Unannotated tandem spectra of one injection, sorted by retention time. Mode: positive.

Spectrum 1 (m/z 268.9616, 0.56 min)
104.1073 = 100
166.0818 = 9
184.0924 = 98
210.1080 = 29

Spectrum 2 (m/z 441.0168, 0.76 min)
100.9914 = 12
126.9705 = 5
128.9862 = 5
144.9812 = 9
146.9962 = 7
154.9652 = 7
165.0072 = 8
172.9757 = 35
190.9863 = 100
208.9968 = 75
217.0019 = 5
244.9968 = 11
270.9760 = 16
288.9867 = 79
306.9972 = 99

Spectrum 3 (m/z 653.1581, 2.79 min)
98.9760 = 11
158.9964 = 40
170.9969 = 13
185.0124 = 21
201.0070 = 20
205.0475 = 9
219.0175 = 60
237.0285 = 20
261.0283 = 100
265.0379 = 12
279.0385 = 76
307.0476 = 16
321.0488 = 49
349.0603 = 9
363.0590 = 19
385.0802 = 15
451.0881 = 9
469.1014 = 31
487.1126 = 9
511.1092 = 10
571.1360 = 10
607.1547 = 39

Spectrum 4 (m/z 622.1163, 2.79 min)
91.0261 = 6
98.8625 = 5
149.0605 = 9
159.0442 = 7
177.0549 = 25
191.0705 = 22
195.0659 = 14
209.0806 = 100
263.9710 = 32
268.0020 = 7
275.9911 = 34
276.9999 = 35
286.8101 = 6
299.3484 = 8
301.9365 = 7
307.9979 = 57
378.0241 = 13
396.0338 = 10
410.0309 = 53

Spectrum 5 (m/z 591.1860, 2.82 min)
92.1191 = 1
101.9083 = 1
217.0476 = 7
249.1153 = 2
347.0945 = 14
365.1057 = 11
429.1360 = 3
504.4930 = 2
591.1891 = 100

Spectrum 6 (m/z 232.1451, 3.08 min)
137.0597 = 5
187.1115 = 7
201.1274 = 100
214.1312 = 14
232.1457 = 30

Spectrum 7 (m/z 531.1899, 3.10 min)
185.1326 = 6
198.1044 = 5
201.1274 = 15
213.1274 = 99
229.0860 = 6
230.0889 = 8
231.1379 = 78
232.1457 = 72
531.1951 = 100

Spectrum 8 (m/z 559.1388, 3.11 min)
85.0285 = 3
173.0568 = 4
217.0473 = 39
233.1533 = 3
263.1015 = 10
293.1104 = 3
311.1206 = 4
361.0891 = 62
527.1661 = 5
559.1346 = 100

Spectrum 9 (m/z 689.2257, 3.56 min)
265.1094 = 8
387.1802 = 14
451.1433 = 100
625.1753 = 48
657.2008 = 23

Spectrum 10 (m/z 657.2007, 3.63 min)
163.0391 = 6
177.0545 = 22
178.0584 = 7
265.1090 = 7
297.1011 = 4
327.1609 = 5
387.1813 = 13
451.1431 = 100
625.1746 = 46
657.1998 = 5

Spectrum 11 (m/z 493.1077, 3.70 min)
151.0391 = 4
163.0754 = 13
193.0231 = 8
225.0498 = 100
269.0395 = 27

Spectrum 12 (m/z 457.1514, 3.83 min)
147.1171 = 4
149.0600 = 4
173.1326 = 6
177.0548 = 8
191.0703 = 8
191.1431 = 12
199.0365 = 37
202.0598 = 5
203.0673 = 7
213.0530 = 5
217.0475 = 4
219.0269 = 6
231.0627 = 100
232.0701 = 9
233.0416 = 10
248.0546 = 16
249.1481 = 10
251.0526 = 14
263.0892 = 5
292.0820 = 4
439.2306 = 5
457.1565 = 26

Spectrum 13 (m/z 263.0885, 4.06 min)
170.1090 = 6
185.1325 = 11
187.1118 = 7
198.1037 = 13
199.0366 = 50
203.0680 = 7
213.0525 = 9
213.1273 = 52
215.1430 = 10
217.1220 = 5
231.0628 = 100
231.1379 = 32
233.1536 = 9
245.0791 = 5
245.1540 = 6
263.0898 = 11

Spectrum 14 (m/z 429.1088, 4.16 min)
147.0441 = 11
159.0440 = 44
161.0236 = 9
175.0389 = 19
189.0542 = 15
190.0626 = 19
191.0341 = 11
191.0702 = 100
193.0496 = 25
205.0494 = 26
207.0649 = 30
223.0593 = 8
261.0733 = 12
291.0649 = 10
319.0604 = 12
335.0913 = 13
351.0844 = 11
365.1018 = 9
379.0745 = 10
383.1461 = 18
411.1007 = 17
429.1147 = 24

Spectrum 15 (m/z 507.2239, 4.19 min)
159.1188 = 1
201.1644 = 2
227.0531 = 3
237.0388 = 6
238.0434 = 4
245.0633 = 3
259.0598 = 17
259.1678 = 3
271.0424 = 3
287.0383 = 2
289.0530 = 14
309.7047 = 1
396.7466 = 1
403.1092 = 1
403.2082 = 2
421.2189 = 7
427.9034 = 1
445.2186 = 8
463.2296 = 22
489.2094 = 22
507.2198 = 100

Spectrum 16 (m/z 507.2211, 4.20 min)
159.1169 = 4
245.0625 = 8
259.0599 = 4
289.0528 = 100
445.2175 = 6
463.2304 = 13
489.2091 = 8
507.2172 = 75

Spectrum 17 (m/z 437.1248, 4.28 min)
159.1168 = 5
189.1643 = 6
197.0207 = 28
198.0293 = 28
199.0369 = 28
201.1642 = 5
202.0608 = 6
229.0470 = 100
230.0557 = 5
231.0271 = 13
231.0621 = 35
231.1393 = 6
345.0742 = 5
361.1042 = 14
365.1357 = 4
373.0679 = 34
377.1006 = 16
393.0964 = 10
405.0943 = 54
409.1255 = 45
419.1098 = 22
437.1209 = 80

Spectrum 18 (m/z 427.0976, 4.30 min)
105.0704 = 8
133.0283 = 5
133.0648 = 18
161.0234 = 23
161.0596 = 100
175.0390 = 6
189.0182 = 37
189.0544 = 19
193.0495 = 13
193.0859 = 7
203.0679 = 15
205.0494 = 5
207.0288 = 53
207.0643 = 18
221.0451 = 42
221.0804 = 63
317.0438 = 4
323.0905 = 8
351.0856 = 6
377.0630 = 9
395.0706 = 4
409.1296 = 4

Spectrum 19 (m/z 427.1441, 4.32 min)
105.0702 = 7
133.0648 = 15
161.0597 = 100
189.0545 = 17
193.0858 = 8
203.0676 = 4
207.0291 = 5
207.0650 = 13
221.0448 = 5
221.0807 = 78

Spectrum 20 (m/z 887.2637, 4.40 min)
197.0211 = 18
198.0290 = 9
199.0365 = 8
229.0470 = 100
231.0626 = 17
373.0682 = 14
377.0996 = 7
405.0942 = 22
423.1032 = 4
437.1207 = 63
455.1310 = 67

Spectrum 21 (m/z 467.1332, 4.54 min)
197.0210 = 5
198.0288 = 100
201.0522 = 8
202.0599 = 12
229.0470 = 27
230.0548 = 12
259.0575 = 5
260.0652 = 4
261.0731 = 10
391.1159 = 6
403.0787 = 7
407.1105 = 13
435.1054 = 26
439.1367 = 17
467.1334 = 6

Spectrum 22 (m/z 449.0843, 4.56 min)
147.0440 = 15
148.0476 = 8
165.0546 = 6
175.0390 = 38
176.0424 = 34
193.0495 = 37
194.0531 = 27
207.0652 = 98
208.0685 = 100
243.0262 = 33
364.0910 = 6
405.0931 = 14
449.0834 = 12

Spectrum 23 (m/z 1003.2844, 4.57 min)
229.0475 = 11
231.0620 = 7
244.0347 = 13
260.0654 = 11
261.0734 = 27
275.0525 = 9
276.0609 = 13
417.7166 = 4
449.0831 = 15
451.1348 = 5
469.1457 = 6
481.1111 = 36
495.1250 = 6
513.1368 = 100
890.7440 = 4

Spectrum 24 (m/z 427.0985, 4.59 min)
133.0286 = 31
161.0233 = 86
165.0548 = 15
175.0394 = 16
190.0627 = 16
191.0701 = 26
193.0495 = 100
205.0494 = 36
207.0648 = 29
221.0440 = 16
261.0539 = 13
279.0662 = 16
289.0494 = 22
311.0906 = 13
317.0440 = 26
321.0752 = 12
335.0546 = 13
345.0390 = 16
349.0697 = 22
367.0806 = 41
377.0645 = 27
395.0716 = 25

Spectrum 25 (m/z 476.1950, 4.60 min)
147.0440 = 8
175.0389 = 27
193.0496 = 27
207.0653 = 100

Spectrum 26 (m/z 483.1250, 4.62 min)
103.0547 = 10
131.0493 = 100
133.0650 = 9
147.0439 = 7
161.0596 = 28
163.0753 = 31
179.0707 = 6
185.0575 = 10
245.0780 = 6
291.1026 = 4
407.1100 = 4
439.1369 = 4
451.0884 = 7
483.1258 = 31

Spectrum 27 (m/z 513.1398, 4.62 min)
201.0537 = 5
217.0477 = 6
229.0470 = 27
231.0632 = 13
243.0276 = 7
244.0343 = 45
245.0426 = 7
247.0600 = 4
260.0654 = 12
261.0732 = 37
275.0524 = 30
276.0604 = 38
419.1105 = 7
421.0894 = 5
425.1588 = 4
437.1228 = 14
449.0848 = 41
451.1375 = 6
469.1463 = 15
481.1105 = 77
495.1272 = 7
513.1380 = 100

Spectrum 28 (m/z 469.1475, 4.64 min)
197.0209 = 11
198.0286 = 53
199.0365 = 28
202.0597 = 12
213.0519 = 19
217.0834 = 26
229.0470 = 44
230.0548 = 10
231.0628 = 34
244.0701 = 19
245.0782 = 94
261.0730 = 16
373.0669 = 13
391.1150 = 57
395.1464 = 30
405.0938 = 33
409.1258 = 25
419.1096 = 47
423.1408 = 36
437.1206 = 100
451.1361 = 87
469.1483 = 73

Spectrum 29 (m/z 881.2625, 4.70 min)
177.0549 = 6
198.0289 = 4
207.0651 = 10
217.0831 = 7
229.0470 = 100
245.0783 = 29
391.1151 = 24
419.1086 = 5
423.1443 = 6
437.1195 = 14
451.1362 = 31
469.1528 = 26

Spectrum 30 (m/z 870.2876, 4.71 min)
199.0365 = 28
200.0399 = 8
203.0674 = 6
207.0655 = 11
213.0507 = 7
229.0469 = 53
230.0506 = 19
231.0628 = 100
231.0851 = 7
232.0661 = 35
247.0580 = 6
249.0730 = 82
250.0760 = 24
252.1241 = 8
309.1129 = 16
337.1069 = 40
391.1141 = 12
392.1175 = 9
457.1499 = 18
458.1491 = 16
740.2195 = 6
824.2421 = 8

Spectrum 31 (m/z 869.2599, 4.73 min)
199.0364 = 27
203.0679 = 7
229.0470 = 82
231.0627 = 80
247.0575 = 9
249.0732 = 100
391.1153 = 17
457.1467 = 44

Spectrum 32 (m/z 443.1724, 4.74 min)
173.0232 = 7
177.0546 = 9
191.0338 = 4
191.0702 = 4
199.0370 = 5
205.0494 = 48
231.0627 = 23
235.0939 = 78
335.0927 = 3
379.0836 = 3
411.1087 = 5
443.1679 = 100

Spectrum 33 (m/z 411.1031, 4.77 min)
173.0237 = 11
187.0385 = 11
189.0548 = 19
191.0340 = 18
205.0495 = 100
206.0574 = 23
207.0648 = 15
219.0648 = 14
235.0756 = 11
263.0703 = 14
291.0656 = 27
301.0496 = 8
319.0599 = 24
323.0912 = 7
333.0758 = 13
347.0543 = 18
351.0860 = 17
361.0690 = 10
379.0782 = 21
393.0965 = 17
397.0909 = 7
411.1060 = 39

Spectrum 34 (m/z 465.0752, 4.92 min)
172.0131 = 49
228.0398 = 6
231.0269 = 19
232.0340 = 31
244.0344 = 6
250.1786 = 15
259.0580 = 19
260.0299 = 12
311.2583 = 6
347.0522 = 9
349.0663 = 6
367.0770 = 10
377.0628 = 67
397.1241 = 5
405.0581 = 87
409.0896 = 9
421.1268 = 5
433.0928 = 6
437.0835 = 100

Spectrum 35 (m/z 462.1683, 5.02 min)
147.0440 = 9
175.0390 = 26
193.0495 = 23
207.0652 = 100
325.1069 = 4
353.1015 = 6

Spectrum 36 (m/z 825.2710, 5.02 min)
191.0697 = 7
202.0604 = 31
367.1507 = 33
379.1147 = 37
409.1262 = 11
410.1308 = 4
411.1415 = 100
439.1360 = 66

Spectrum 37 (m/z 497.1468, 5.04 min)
216.0752 = 9
228.0401 = 13
229.0472 = 64
231.0631 = 24
245.0426 = 8
257.0443 = 8
259.0579 = 14
260.0653 = 48
261.0730 = 17
274.0452 = 18
289.0682 = 18
290.0765 = 21
377.1396 = 8
389.1009 = 10
409.1597 = 12
421.1264 = 18
433.0873 = 13
437.0830 = 8
453.1526 = 25
465.1161 = 29
469.1120 = 16
497.1469 = 100

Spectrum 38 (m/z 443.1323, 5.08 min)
189.0549 = 12
193.0863 = 6
205.0486 = 14
207.0649 = 7
207.0806 = 4
221.0807 = 29
235.0745 = 9
235.0949 = 8
263.0698 = 20
279.1021 = 5
291.0648 = 21
295.0963 = 7
319.0601 = 29
323.0911 = 26
333.0755 = 11
347.0932 = 5
351.0860 = 100
365.1016 = 5

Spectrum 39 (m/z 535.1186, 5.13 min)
229.0466 = 5
261.0730 = 5
379.1512 = 8
391.1150 = 8
423.1417 = 17
435.1049 = 18
467.1312 = 100

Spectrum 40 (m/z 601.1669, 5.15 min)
159.0442 = 15
189.0547 = 10
190.0620 = 4
191.0703 = 100
206.0577 = 7
393.0957 = 5
396.1176 = 5

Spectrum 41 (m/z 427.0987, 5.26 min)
133.0286 = 18
159.0444 = 15
161.0234 = 96
165.0550 = 16
175.0394 = 14
185.0600 = 8
191.0706 = 44
193.0496 = 100
205.0486 = 17
207.0652 = 23
213.0549 = 8
221.0452 = 15
261.0555 = 9
317.0432 = 15
339.0876 = 10
345.0381 = 8
349.0701 = 10
367.0804 = 36
377.0624 = 21
395.0728 = 21
409.0920 = 10
413.0854 = 20

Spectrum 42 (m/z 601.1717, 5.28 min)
159.0442 = 16
175.0389 = 6
189.0548 = 97
190.0628 = 13
191.0341 = 6
191.0705 = 100
192.0781 = 5
205.0497 = 18
206.0572 = 10
304.0742 = 8
305.0812 = 7
307.0948 = 6
321.0753 = 7
332.0673 = 5
335.0933 = 5
336.0993 = 9
337.1068 = 8
361.0702 = 6
363.0849 = 5
364.0934 = 32
368.1245 = 5
396.1205 = 12

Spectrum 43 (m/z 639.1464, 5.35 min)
227.0314 = 59
228.0392 = 91
229.0471 = 100
433.0890 = 11

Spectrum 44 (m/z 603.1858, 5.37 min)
131.0493 = 6
159.0440 = 49
189.0547 = 9
191.0703 = 100
603.1862 = 51

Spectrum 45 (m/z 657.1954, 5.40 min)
197.0207 = 21
213.0521 = 17
217.0834 = 43
229.0472 = 37
245.0784 = 100
401.0629 = 8
419.1091 = 9
421.0912 = 4
433.0898 = 11
435.1062 = 16
451.1378 = 14
625.1679 = 4
657.1959 = 49

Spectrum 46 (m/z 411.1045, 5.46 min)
147.0445 = 5
148.0476 = 4
159.0440 = 24
173.0241 = 11
187.0394 = 5
189.0548 = 37
191.0339 = 18
191.0701 = 66
205.0496 = 86
206.0576 = 100
207.0657 = 9
219.0666 = 8
291.0671 = 8
319.0616 = 9
379.0821 = 10
411.1043 = 6

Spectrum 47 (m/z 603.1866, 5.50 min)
159.0440 = 28
189.0546 = 19
191.0702 = 100
365.1013 = 11
397.1277 = 14
603.1859 = 10

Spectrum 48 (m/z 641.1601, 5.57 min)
229.0470 = 100
230.0549 = 73
435.1046 = 39
437.1188 = 16
641.1591 = 12

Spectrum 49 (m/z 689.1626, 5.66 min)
113.0380 = 2
189.0225 = 2
241.9715 = 2
245.0219 = 8
246.0289 = 5
276.0388 = 18
451.0795 = 10
452.0860 = 10
483.1023 = 3
528.7224 = 3
645.1696 = 6
645.6262 = 2
657.1379 = 9
663.6672 = 2
689.1628 = 100

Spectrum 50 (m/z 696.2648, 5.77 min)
147.0442 = 4
175.0389 = 18
193.0496 = 18
207.0651 = 100
363.0849 = 7

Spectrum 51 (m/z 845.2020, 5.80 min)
177.0544 = 7
207.0655 = 13
215.8587 = 5
227.0316 = 21
228.0396 = 34
229.0470 = 100
309.6646 = 7
433.0890 = 7
435.1047 = 59
605.3992 = 5
670.9819 = 5
731.3272 = 5

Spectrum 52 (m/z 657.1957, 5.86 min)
213.0522 = 4
223.0968 = 5
229.0470 = 25
245.0783 = 100
419.1099 = 20
451.1367 = 9

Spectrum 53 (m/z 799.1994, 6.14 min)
227.0311 = 12
228.0390 = 20
229.0469 = 17
389.0994 = 100

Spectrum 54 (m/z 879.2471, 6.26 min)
84.0487 = 5
193.7735 = 5
229.0471 = 100
229.0686 = 5
230.0544 = 38
245.0414 = 5
260.0657 = 57
391.1151 = 10
403.0796 = 6
435.1051 = 25
467.1285 = 5
491.0850 = 5
513.5793 = 6
641.1635 = 8
656.0671 = 5
879.2419 = 18

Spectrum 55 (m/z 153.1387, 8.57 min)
79.9973 = 1
88.0049 = 1
89.0025 = 15
98.0077 = 5
100.0145 = 2
101.0119 = 3
112.0182 = 5
112.0872 = 1
117.9597 = 8
118.9678 = 1
135.9702 = 3
140.9754 = 3
153.1386 = 100

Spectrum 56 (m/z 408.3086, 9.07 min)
81.0191 = 78
94.0269 = 34
95.0347 = 8
108.0427 = 10
122.0582 = 7
136.0734 = 9
150.0895 = 18
162.8187 = 4
164.1055 = 16
178.1205 = 12
192.1364 = 13
206.1525 = 19
220.1687 = 5
221.1753 = 31
236.1624 = 4
248.1637 = 16
250.1773 = 100
266.1722 = 26
358.4070 = 5

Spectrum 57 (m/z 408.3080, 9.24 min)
81.0191 = 89
94.0267 = 38
108.0426 = 9
122.0579 = 8
136.0735 = 15
150.0893 = 18
164.1044 = 18
178.1209 = 17
192.1363 = 12
206.1519 = 18
220.1678 = 4
221.1747 = 30
236.1613 = 5
248.1622 = 9
250.1775 = 100
266.1721 = 21

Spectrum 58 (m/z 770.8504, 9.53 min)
90.9772 = 45
158.9642 = 48
226.9515 = 100
362.9265 = 19
430.9139 = 5

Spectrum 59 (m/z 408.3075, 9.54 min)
81.0191 = 86
94.0271 = 29
108.0422 = 13
118.0914 = 6
136.0738 = 10
150.0892 = 17
164.1050 = 18
166.9798 = 5
178.1205 = 16
192.1357 = 8
206.1521 = 12
214.9444 = 5
221.1752 = 25
236.1624 = 12
248.1615 = 8
250.1777 = 100
266.1725 = 13
332.9398 = 6
351.0305 = 6
364.7971 = 7

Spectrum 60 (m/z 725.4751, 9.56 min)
253.1199 = 37
495.3443 = 100
536.3658 = 4
725.4748 = 42

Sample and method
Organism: Stachytarpheta cayennensis
MS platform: Q Exactive
Sample: method: C18 reverse phase, positive mode, Q Exactive; material: plant; extract: methanol-water (4:1); latitude and longitude as deposited: 21.62 N, 158.01 W
Study: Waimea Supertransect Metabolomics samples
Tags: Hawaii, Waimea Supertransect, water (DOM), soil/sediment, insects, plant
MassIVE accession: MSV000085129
